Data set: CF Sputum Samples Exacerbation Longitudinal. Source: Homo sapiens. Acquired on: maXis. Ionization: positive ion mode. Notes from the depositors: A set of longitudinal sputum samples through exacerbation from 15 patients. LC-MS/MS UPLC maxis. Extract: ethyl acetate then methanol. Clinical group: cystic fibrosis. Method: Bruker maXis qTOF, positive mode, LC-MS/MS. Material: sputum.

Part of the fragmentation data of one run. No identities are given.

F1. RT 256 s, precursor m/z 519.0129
- 451.5005 (1000)
- 498.5040 (785)
- 434.2321 (715)
- 465.1928 (707)
- 404.4815 (646)
- 136.0761 (621)
- 187.1475 (621)
- 493.2558 (604)
- 396.8330 (586)
- 507.4985 (586)
- 509.0493 (586)
- 503.2823 (578)
- 203.0646 (569)
- 426.8568 (569)
- 431.9087 (569)
- 452.0046 (569)
- 395.4851 (561)
- 401.3296 (552)

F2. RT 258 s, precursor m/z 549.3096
- 229.1527 (1000)
- 519.0058 (800)
- 295.1150 (739)
- 507.5192 (678)
- 209.1416 (644)
- 519.5121 (635)
- 481.0201 (626)
- 182.0844 (617)
- 459.2241 (609)
- 472.0126 (609)
- 395.9851 (600)
- 333.1722 (591)
- 468.2455 (591)
- 103.0590 (583)
- 428.8575 (574)
- 159.0841 (565)
- 479.7099 (565)
- 528.0115 (565)

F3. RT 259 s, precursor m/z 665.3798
- 173.1291 (1000)
- 201.1266 (361)
- 174.1324 (328)
- 199.1823 (322)
- 587.3222 (248)
- 501.8769 (229)
- 355.2346 (223)
- 658.2627 (223)
- 525.6161 (220)
- 352.7259 (207)
- 509.2828 (204)
- 234.1384 (201)
- 549.4888 (198)
- 590.3164 (198)
- 210.1213 (185)
- 663.3171 (185)
- 283.1295 (182)
- 428.3219 (182)

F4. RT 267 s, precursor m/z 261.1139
- 236.9501 (1000)
- 218.9424 (594)
- 200.9280 (339)
- 198.9367 (314)
- 230.9397 (276)
- 182.9836 (265)
- 106.9664 (258)
- 110.9738 (254)
- 143.9756 (254)
- 175.9348 (251)
- 97.9910 (240)
- 208.9315 (240)
- 220.9399 (233)
- 142.9882 (230)
- 201.9200 (223)
- 117.9656 (219)
- 166.9795 (219)
- 217.9297 (219)

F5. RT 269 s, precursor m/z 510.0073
- 370.8817 (1000)
- 191.7687 (725)
- 210.1213 (716)
- 258.9390 (707)
- 431.5158 (697)
- 494.8483 (679)
- 434.7382 (661)
- 455.2707 (661)
- 188.1098 (651)
- 477.8374 (651)
- 166.0927 (642)
- 120.0826 (624)
- 177.1220 (624)
- 404.3374 (624)
- 425.5175 (615)
- 398.9092 (587)
- 422.8286 (578)
- 171.0798 (550)

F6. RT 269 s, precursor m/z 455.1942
- 455.1929 (1000)
- 316.1415 (205)
- 392.8824 (153)
- 161.0632 (145)
- 366.8740 (141)
- 262.1256 (137)
- 310.8374 (135)
- 126.0543 (133)
- 297.1905 (133)
- 304.1786 (128)
- 316.8497 (124)
- 230.9336 (120)
- 402.1953 (118)
- 305.6660 (116)
- 149.0778 (114)
- 261.1598 (114)
- 345.8376 (114)
- 392.6694 (114)

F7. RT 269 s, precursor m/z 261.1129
- 236.9467 (1000)
- 254.9627 (462)
- 200.9305 (443)
- 218.9378 (407)
- 229.1015 (336)
- 182.9782 (289)
- 199.9175 (289)
- 153.0748 (273)
- 115.9682 (269)
- 134.9452 (269)
- 231.9319 (261)
- 116.9669 (257)
- 239.9386 (257)
- 160.0905 (253)
- 157.9465 (249)
- 192.9390 (249)
- 201.9261 (249)
- 124.9751 (237)

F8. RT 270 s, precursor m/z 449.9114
- 445.7406 (1000)
- 446.2412 (725)
- 200.1399 (577)
- 104.0538 (533)
- 227.1836 (450)
- 331.6664 (434)
- 305.8505 (423)
- 395.3557 (412)
- 231.1696 (406)
- 351.8443 (406)
- 378.6662 (406)
- 183.1184 (401)
- 437.2398 (401)
- 155.0981 (396)
- 191.7714 (390)
- 344.6875 (390)
- 323.2251 (379)
- 396.8410 (379)

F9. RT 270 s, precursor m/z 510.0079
- 376.1956 (1000)
- 491.7365 (918)
- 319.1981 (849)
- 137.0824 (826)
- 504.2426 (802)
- 416.1763 (768)
- 241.0867 (756)
- 422.3704 (732)
- 434.2155 (698)
- 377.9772 (686)
- 498.4941 (686)
- 403.8174 (674)
- 279.1452 (663)
- 340.2532 (663)
- 203.1014 (651)
- 377.2076 (651)
- 508.2324 (640)
- 356.9471 (628)

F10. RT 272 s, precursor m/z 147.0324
- 116.9334 (1000)
- 124.9762 (750)
- 142.9882 (652)
- 115.9725 (589)
- 132.0703 (527)
- 135.1020 (500)
- 125.0219 (491)
- 133.9824 (491)
- 134.9435 (428)
- 107.0117 (277)
- 142.8126 (125)

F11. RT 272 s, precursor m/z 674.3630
- 346.6856 (1000)
- 482.2545 (974)
- 342.1390 (882)
- 529.1033 (802)
- 166.0851 (789)
- 424.8404 (789)
- 195.1235 (763)
- 320.0093 (763)
- 303.1417 (750)
- 329.1811 (750)
- 451.7022 (723)
- 502.8225 (697)
- 186.1279 (658)
- 499.0230 (658)
- 117.0918 (645)
- 615.9318 (645)
- 626.2582 (645)
- 302.1549 (631)

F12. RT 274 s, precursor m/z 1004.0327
- 944.0063 (1000)
- 862.7594 (417)
- 884.5831 (417)
- 918.3061 (417)
- 945.0154 (400)
- 875.6619 (360)
- 942.5698 (349)
- 867.9230 (343)
- 884.6423 (343)
- 204.0897 (337)
- 937.7064 (320)
- 138.0675 (314)
- 187.1148 (303)
- 699.6767 (292)
- 646.3636 (274)
- 247.1283 (251)
- 848.4448 (251)
- 278.1253 (246)
